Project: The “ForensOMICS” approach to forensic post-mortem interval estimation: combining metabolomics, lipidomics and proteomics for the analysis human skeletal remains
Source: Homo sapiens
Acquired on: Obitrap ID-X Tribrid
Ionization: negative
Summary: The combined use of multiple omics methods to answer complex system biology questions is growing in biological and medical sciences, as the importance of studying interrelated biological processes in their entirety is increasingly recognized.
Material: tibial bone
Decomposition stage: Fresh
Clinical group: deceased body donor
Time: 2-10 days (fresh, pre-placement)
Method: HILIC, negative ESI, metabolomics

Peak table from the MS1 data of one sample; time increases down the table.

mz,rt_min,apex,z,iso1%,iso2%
684.337,1.35,4.4e4,1,48,-
625.448,1.45,4.1e4,-,-,-
416.281,1.47,1.9e5,1,30,-
511.173,1.48,9.5e4,1,33,-
377.299,1.48,5.5e4,-,-,-
421.278,1.48,4.8e4,1,21,-
730.436,1.48,4.6e4,1,63,-
422.111,1.48,4.5e4,-,-,-
763.573,1.48,4.1e4,1,54,-
616.350,1.49,2.1e5,1,47,21
421.297,1.49,1.5e5,1,25,-
569.334,1.49,1.2e5,1,38,-
405.302,1.49,9.7e4,1,22,-
600.373,1.49,5.4e4,1,35,-
527.287,1.49,5.4e4,1,37,15
469.126,1.49,3.9e4,1,29,-
691.534,1.50,1.5e5,1,46,23
420.320,1.50,6.2e4,-,-,-
641.373,1.50,6.0e4,-,-,-
438.287,1.50,5.5e4,-,-,-
377.242,1.50,5.5e4,-,-,-
369.083,1.50,5.0e4,-,-,-
572.341,1.50,4.3e4,1,39,-
728.387,1.53,6.3e4,-,-,-
561.301,1.53,5.3e4,-,-,-
473.289,1.54,6.8e4,-,-,-
601.320,1.54,4.1e4,-,-,-
760.524,1.54,3.8e4,-,-,-
684.336,1.55,2.0e5,-,-,-
473.253,1.55,1.9e5,1,32,-
490.287,1.55,1.6e5,-,-,-
561.345,1.55,1.0e5,-,-,-
1068.483,1.55,6.3e4,-,-,-
490.098,1.55,6.1e4,-,-,-
1032.980,1.55,5.2e4,-,-,-
975.468,1.55,4.8e4,-,-,-
355.110,1.57,1.9e5,-,-,-
640.329,1.57,4.2e4,-,-,-
370.074,1.57,1.3e5,-,-,-
1137.529,1.57,6.4e4,-,-,-
955.452,1.57,6.3e4,-,-,-
1011.489,1.57,6.1e4,-,-,-
1047.989,1.57,5.9e4,-,-,-
411.268,1.57,5.3e4,-,-,-
537.114,1.57,5.1e4,-,-,-
604.184,1.57,4.7e4,-,-,-
813.378,1.57,3.7e4,-,-,-
386.967,1.59,1.2e5,-,-,-
1069.491,1.59,9.3e4,1,70,-
407.167,1.59,9.2e4,-,-,-
699.318,1.59,8.1e4,-,-,-
364.965,1.59,8.0e4,-,-,-
943.434,1.59,6.4e4,-,-,-
899.418,1.59,5.9e4,-,-,-
926.927,1.59,5.5e4,-,-,-
1033.477,1.59,5.1e4,-,-,-
481.328,1.59,1.4e5,-,-,-
685.342,1.59,1.2e5,1,32,-
487.305,1.59,1.1e5,-,-,-
925.438,1.59,9.2e4,-,-,-
579.161,1.59,7.5e4,1,48,-
1077.497,1.59,6.2e4,-,-,-
974.455,1.59,5.8e4,-,-,-
1141.532,1.59,5.6e4,-,-,-
869.415,1.59,5.0e4,-,-,-
1055.485,1.59,4.5e4,-,-,-
483.326,1.59,4.0e4,-,-,-
637.325,1.60,1.3e5,-,-,-
379.277,1.60,1.2e5,-,-,-
894.434,1.60,1.2e5,-,-,-
944.446,1.60,1.1e5,-,-,-
1039.486,1.60,8.2e4,-,-,-
798.423,1.60,7.9e4,-,-,-
965.459,1.60,6.7e4,-,-,-
932.450,1.60,5.3e4,-,-,-
1168.542,1.60,5.2e4,-,-,-
995.478,1.60,4.5e4,-,-,-
455.100,1.61,1.6e5,-,-,-
835.394,1.61,1.5e5,-,-,-
759.521,1.61,1.0e5,-,-,-
740.357,1.61,8.6e4,-,-,-
982.462,1.61,7.8e4,-,-,-
918.431,1.61,7.8e4,-,-,-
823.395,1.61,7.7e4,-,-,-
851.426,1.61,7.4e4,-,-,-
809.378,1.61,7.2e4,-,-,-
832.382,1.61,5.4e4,-,-,-
641.288,1.61,5.0e4,-,-,-
583.228,1.62,2.1e5,-,-,-
710.312,1.62,2.0e5,-,-,-
604.222,1.62,2.0e5,-,-,-
661.242,1.62,1.6e5,-,-,-
526.207,1.62,1.5e5,-,-,-
405.266,1.62,1.3e5,-,-,-
610.243,1.62,1.3e5,-,-,-
613.298,1.62,1.1e5,-,-,-
724.361,1.62,1.1e5,-,-,-
882.415,1.62,8.0e4,-,-,-
862.406,1.62,7.8e4,-,-,-
736.324,1.62,7.5e4,-,-,-
814.372,1.62,7.2e4,-,-,-
738.340,1.62,7.1e4,-,-,-
791.370,1.63,1.9e5,-,-,-
747.341,1.63,1.7e5,-,-,-
498.179,1.63,1.5e5,-,-,-
581.216,1.63,1.5e5,-,-,-
756.318,1.63,1.1e5,-,-,-
527.208,1.63,1.1e5,-,-,-
526.174,1.63,1.1e5,-,-,-
655.304,1.63,9.9e4,-,-,-
555.201,1.63,9.7e4,-,-,-
696.334,1.63,9.3e4,-,-,-
454.153,1.63,9.2e4,-,-,-
734.344,1.63,8.3e4,-,-,-
383.116,1.63,8.1e4,-,-,-
627.309,1.63,7.7e4,-,-,-
551.206,1.63,7.0e4,-,-,-
700.321,1.63,6.9e4,-,-,-
625.294,1.63,6.6e4,-,-,-
724.326,1.63,5.8e4,-,-,-
456.169,1.64,2.1e5,-,-,-
695.242,1.64,2.1e5,-,-,-
539.206,1.64,2.1e5,-,-,-
553.222,1.64,2.1e5,-,-,-
703.313,1.64,1.9e5,-,-,-
667.305,1.64,1.6e5,-,-,-
428.176,1.64,1.5e5,-,-,-
639.308,1.64,1.5e5,-,-,-
584.265,1.64,1.5e5,-,-,-
510.179,1.64,1.5e5,-,-,-
723.379,1.64,1.4e5,-,-,-
640.292,1.64,1.4e5,-,-,-
659.289,1.64,1.3e5,-,-,-
541.223,1.64,1.3e5,-,-,-
470.186,1.64,1.3e5,-,-,-
638.275,1.64,1.3e5,-,-,-
501.359,1.64,1.3e5,-,-,-
427.143,1.64,1.2e5,-,-,-
736.362,1.64,1.1e5,-,-,-
567.238,1.64,1.1e5,-,-,-
722.346,1.64,1.1e5,-,-,-
468.169,1.64,1.1e5,-,-,-
501.229,1.64,1.1e5,-,-,-
484.164,1.64,1.1e5,-,-,-
525.229,1.64,1.1e5,-,-,-
554.257,1.64,1.1e5,-,-,-
752.356,1.64,1.1e5,-,-,-
612.260,1.64,1.1e5,-,-,-
558.288,1.64,1.0e5,-,-,-
415.231,1.64,1.0e5,-,-,-
786.377,1.64,1.0e5,-,-,-
477.359,1.64,9.8e4,-,-,-
714.334,1.64,9.8e4,-,-,-
695.335,1.64,9.8e4,-,-,-
667.340,1.64,9.7e4,-,-,-
705.319,1.64,9.1e4,-,-,-
526.262,1.64,9.0e4,-,-,-
357.140,1.64,8.8e4,-,-,-
677.325,1.64,8.6e4,-,-,-
404.168,1.64,8.5e4,-,-,-
852.424,1.64,8.4e4,-,-,-
383.205,1.64,8.3e4,-,-,-
637.292,1.64,8.2e4,-,-,-
941.435,1.64,8.1e4,-,-,-
385.220,1.64,8.0e4,-,-,-
707.334,1.64,7.8e4,-,-,-
636.259,1.64,7.7e4,-,-,-
572.266,1.64,7.5e4,-,-,-
503.200,1.64,6.4e4,-,-,-
742.368,1.64,6.1e4,-,-,-
834.407,1.64,5.7e4,-,-,-
442.192,1.65,2.1e5,-,-,-
591.303,1.65,2.1e5,-,-,-
367.210,1.65,1.9e5,-,-,-
582.287,1.65,1.8e5,-,-,-
443.224,1.65,1.8e5,-,-,-
635.327,1.65,1.8e5,-,-,-
385.132,1.65,1.7e5,-,-,-
441.209,1.65,1.7e5,-,-,-
555.238,1.65,1.5e5,-,-,-
610.281,1.65,1.5e5,-,-,-
496.200,1.65,1.4e5,-,-,-
484.201,1.65,1.4e5,-,-,-
439.193,1.65,1.4e5,-,-,-
399.148,1.65,1.4e5,-,-,-
411.147,1.65,1.3e5,-,-,-
493.239,1.65,1.3e5,-,-,-
623.313,1.65,1.3e5,-,-,-
553.260,1.65,1.2e5,-,-,-
495.219,1.65,1.2e5,-,-,-
511.213,1.65,1.2e5,-,-,-
598.014,1.65,1.2e5,-,-,-
615.265,1.65,1.2e5,-,-,-
368.156,1.65,1.2e5,-,-,-
573.361,1.65,1.1e5,-,-,-
552.276,1.65,1.1e5,-,-,-
580.272,1.65,1.1e5,-,-,-
653.325,1.65,1.1e5,-,-,-
465.245,1.65,1.1e5,-,-,-
665.290,1.65,1.0e5,-,-,-
